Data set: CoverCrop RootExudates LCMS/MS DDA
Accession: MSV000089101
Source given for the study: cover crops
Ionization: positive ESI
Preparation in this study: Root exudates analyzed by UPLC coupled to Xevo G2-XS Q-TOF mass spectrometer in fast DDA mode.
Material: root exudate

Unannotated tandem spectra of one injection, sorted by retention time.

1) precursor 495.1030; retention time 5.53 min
80.053 38
89.062 49
149.021 74
207.066 100
245.015 44
245.027 38
265.108 75
270.184 43
358.137 37
363.251 37

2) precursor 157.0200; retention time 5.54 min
103.057 8
115.054 15
116.051 11
127.054 15
128.063 100
129.069 10
130.072 15
141.070 16
142.076 10
143.078 14

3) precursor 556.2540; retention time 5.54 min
83.089 8
100.114 100
114.090 8
149.028 12
154.058 8
207.064 21
208.067 8
259.146 7
265.107 8
538.251 6

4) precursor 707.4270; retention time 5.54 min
89.058 17
89.064 15
99.048 13
133.086 100
177.113 52
187.138 17
193.048 10
231.164 13
239.156 12
383.291 11

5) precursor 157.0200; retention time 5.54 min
115.055 24
117.059 12
127.052 21
127.058 17
128.062 100
129.067 21
141.070 34
142.063 12
142.081 24
143.076 24

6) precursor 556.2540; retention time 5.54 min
100.112 100
101.118 10
149.030 15
207.067 35
216.100 8
265.102 8
265.110 20
382.132 8
528.733 8
556.247 28

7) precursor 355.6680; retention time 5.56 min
107.086 28
120.082 26
135.067 31
136.075 30
146.061 27
159.101 31
175.120 39
182.157 47
201.098 100
203.079 30

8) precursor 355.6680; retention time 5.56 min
118.067 28
120.083 35
135.069 36
136.077 31
146.061 36
175.117 24
182.156 38
201.099 100
203.081 30
254.127 27

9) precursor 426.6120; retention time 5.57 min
100.113 33
114.092 100
149.024 40
210.151 41
213.195 37
220.182 28
301.154 55
323.232 27
341.250 27
354.259 30

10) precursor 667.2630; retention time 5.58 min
120.081 80
146.060 9
176.072 49
295.140 8
295.154 8
311.140 100
312.139 19
321.124 10
486.205 7
667.254 8

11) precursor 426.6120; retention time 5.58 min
114.093 100
149.020 29
155.128 32
196.171 44
210.150 36
213.200 24
220.186 21
326.283 30
345.190 23
354.261 25

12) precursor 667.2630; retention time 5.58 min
120.082 90
146.063 8
148.075 7
176.072 66
295.145 20
311.140 100
312.144 15
321.125 13
486.203 8
667.263 17

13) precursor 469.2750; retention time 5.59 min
207.066 14
208.145 100
332.233 32
335.235 10
350.246 17
351.251 13
352.260 13
368.255 98
369.258 14
452.276 16

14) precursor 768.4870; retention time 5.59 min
89.059 12
133.085 25
133.092 12
177.111 18
221.142 5
231.158 5
265.163 5
371.230 12
751.471 100
752.471 32

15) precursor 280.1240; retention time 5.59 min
94.068 15
106.065 9
120.082 12
124.077 21
152.072 100
153.072 11
153.136 9
199.147 30
202.053 29
262.179 30

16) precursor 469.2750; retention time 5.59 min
207.067 9
208.145 79
332.236 44
333.237 11
335.235 13
350.246 21
352.262 12
368.255 100
369.264 25
452.282 13

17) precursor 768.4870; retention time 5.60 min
89.060 9
133.087 40
175.097 6
177.113 18
221.146 7
327.202 6
750.561 7
751.471 100
752.475 38
768.491 8

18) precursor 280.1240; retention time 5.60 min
124.077 24
136.111 20
140.076 37
152.072 100
153.139 27
182.117 29
199.145 83
201.050 24
202.048 31
262.182 72

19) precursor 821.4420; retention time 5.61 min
274.153 1
411.225 2
556.277 2
803.433 36
804.437 17
821.444 100

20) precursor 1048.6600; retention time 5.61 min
133.086 5
177.111 2
219.125 1
221.140 1
265.162 1
353.223 1
441.269 1
1031.623 16
1032.629 8
1048.647 100

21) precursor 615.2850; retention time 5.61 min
120.083 48
146.062 33
156.139 13
184.134 35
207.063 8
251.105 100
265.111 12
303.205 8
434.237 10
598.226 10

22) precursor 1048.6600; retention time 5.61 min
133.086 5
133.096 1
175.094 1
177.113 2
177.122 1
353.213 1
1031.620 15
1032.585 1
1032.628 8
1048.649 100

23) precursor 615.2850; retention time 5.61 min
120.081 55
146.059 26
184.133 45
207.061 11
207.072 23
251.103 100
265.110 17
434.241 15
435.241 11
598.233 28

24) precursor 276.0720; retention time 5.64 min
202.080 6
203.085 86
204.090 10
229.091 2
230.097 100
231.101 12
232.115 1
258.091 86
259.094 13

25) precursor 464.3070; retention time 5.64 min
114.091 57
136.062 100
149.026 19
152.058 23
207.067 22
268.217 19
324.751 14
389.814 13
447.245 13
464.302 36

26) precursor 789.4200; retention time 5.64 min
488.266 1
500.064 1
698.423 1
789.426 100

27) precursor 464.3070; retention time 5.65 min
114.091 40
114.097 12
136.062 100
207.067 13
210.149 12
211.135 16
265.109 11
276.726 12
326.280 9
439.376 9

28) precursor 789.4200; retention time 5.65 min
227.185 1
439.163 1
512.765 1
684.896 1
739.217 1
767.535 1
772.302 1
789.425 100

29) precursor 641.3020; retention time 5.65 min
131.050 26
161.055 6
200.093 7
216.139 43
217.120 28
244.134 28
248.129 9
265.155 30
398.193 100
399.195 14

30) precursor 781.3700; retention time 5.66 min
274.119 34
353.189 15
393.179 13
437.181 20
556.241 100
557.244 24
662.322 18
763.368 53
764.363 32
781.377 72

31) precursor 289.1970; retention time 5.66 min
107.060 29
107.067 8
147.116 3
189.139 100
190.142 10
207.146 3
207.156 3
215.025 3
244.199 2
244.209 7

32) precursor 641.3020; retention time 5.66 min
131.049 25
200.095 6
216.138 46
217.119 29
244.133 25
248.132 5
265.155 28
380.187 6
398.192 100
399.196 17

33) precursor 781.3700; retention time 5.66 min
274.122 43
411.189 17
437.183 30
556.240 100
557.246 34
662.320 22
745.355 15
763.372 57
764.365 45
781.378 72

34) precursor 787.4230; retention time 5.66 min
275.180 1
330.264 1
363.169 1
556.330 1
559.246 1
560.269 2
637.314 1
769.313 1
774.114 1
787.430 100

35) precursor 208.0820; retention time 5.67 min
121.030 5
122.031 5
152.063 12
165.069 24
166.075 8
191.074 11
192.081 21
193.089 100
194.095 11
206.099 8

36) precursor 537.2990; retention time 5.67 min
89.059 20
102.067 15
124.081 15
133.087 27
149.025 27
207.067 27
256.169 22
265.108 100
266.115 13
273.097 9

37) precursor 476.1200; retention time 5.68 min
149.025 50
157.048 19
207.067 100
258.989 18
259.000 24
265.107 95
266.110 21
317.036 52
419.065 98
420.072 23

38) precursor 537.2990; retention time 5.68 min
87.045 7
89.061 25
102.066 12
124.082 22
133.086 29
149.024 20
207.066 36
256.168 28
265.109 100

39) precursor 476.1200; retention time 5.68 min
149.025 68
157.050 17
204.987 8
207.065 99
258.991 31
265.108 97
266.113 19
317.036 53
419.065 100
420.068 24

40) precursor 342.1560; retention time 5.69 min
103.056 14
107.087 8
120.082 100
133.076 8
133.101 9
136.076 15
214.073 8
260.176 82
261.126 19
261.179 16

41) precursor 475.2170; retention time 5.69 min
149.025 61
207.067 79
208.073 14
258.993 14
265.108 100
266.111 34
317.037 35
419.065 64
419.079 21
420.073 12

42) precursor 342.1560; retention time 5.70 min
105.070 11
120.079 27
120.087 23
121.090 11
133.081 10
133.102 19
146.059 9
260.178 100
261.127 30
261.159 13

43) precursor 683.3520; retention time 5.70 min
120.081 41
146.061 10
208.132 15
226.144 10
277.155 100
278.160 12
327.208 9
484.282 8
502.292 20
503.294 5

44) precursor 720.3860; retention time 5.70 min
146.061 3
220.171 2
274.154 1
310.177 8
336.158 2
455.229 13
456.233 2
702.385 69
703.389 33
720.396 100

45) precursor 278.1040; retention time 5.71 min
83.089 5
115.052 8
134.104 5
136.114 23
153.138 10
180.103 6
201.047 100
218.163 6
235.215 11
235.232 4

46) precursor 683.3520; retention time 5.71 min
120.081 48
146.060 9
180.138 8
208.134 25
226.146 13
277.155 100
278.162 16
327.207 9
484.283 9
502.290 23

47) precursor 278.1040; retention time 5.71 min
115.052 4
134.098 4
136.108 8
136.117 13
153.136 8
153.144 6
197.132 8
201.047 100
218.168 5
235.219 7

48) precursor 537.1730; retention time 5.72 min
149.023 18
149.032 8
207.067 37
265.108 100
266.101 3
266.114 10
266.126 3
273.096 15
479.151 3
479.167 5

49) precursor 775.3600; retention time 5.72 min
192.140 7
220.133 16
274.119 27
393.177 9
437.180 18
438.188 7
538.233 7
556.242 100
557.247 24
757.361 8

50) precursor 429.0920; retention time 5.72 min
146.065 3
149.023 41
149.030 11
193.050 100
194.053 5
207.070 3
237.076 36
238.082 3
297.169 3
330.215 2

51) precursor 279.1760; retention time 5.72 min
126.127 3
136.112 9
153.139 7
154.078 2
173.057 5
180.101 3
197.127 3
201.046 100
202.052 13
235.216 5

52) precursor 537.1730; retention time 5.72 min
149.025 29
189.066 3
207.066 47
265.108 100
266.111 13
270.181 3
273.096 15
287.093 3
313.128 8
479.153 12

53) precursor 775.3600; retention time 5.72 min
220.132 27
274.124 28
275.127 13
437.182 15
556.239 100
556.273 14
557.245 28
757.363 15
758.353 12
775.363 55

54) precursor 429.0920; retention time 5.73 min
136.060 6
136.068 6
145.107 5
149.025 91
168.084 5
193.050 100
207.068 16
210.149 13
237.076 37
297.171 16

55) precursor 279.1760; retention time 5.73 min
115.049 2
136.114 4
149.020 3
153.141 5
163.111 2
173.052 7
180.103 5
197.134 2
201.048 100
202.050 11

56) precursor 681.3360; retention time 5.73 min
120.082 39
146.060 8
196.134 7
224.129 49
277.155 100
278.158 9
343.202 6
369.183 7
500.277 20
501.280 7

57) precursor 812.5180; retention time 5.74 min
89.058 10
133.086 33
177.113 27
221.141 9
231.160 8
265.165 6
275.184 7
795.495 100
796.498 37
812.518 25

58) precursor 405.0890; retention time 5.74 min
149.024 20
189.056 12
207.066 72
208.073 3
265.107 100
266.112 10
266.122 3
305.098 3
323.193 4
324.214 3

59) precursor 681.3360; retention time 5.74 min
120.081 43
146.062 13
196.134 10
224.128 54
277.155 100
278.160 19
369.181 10
500.277 24
501.282 5
681.332 6

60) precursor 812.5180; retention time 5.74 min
89.062 14
133.086 38
177.112 24
187.135 6
221.136 10
231.162 8
275.186 10
795.494 100
796.503 48
812.523 21
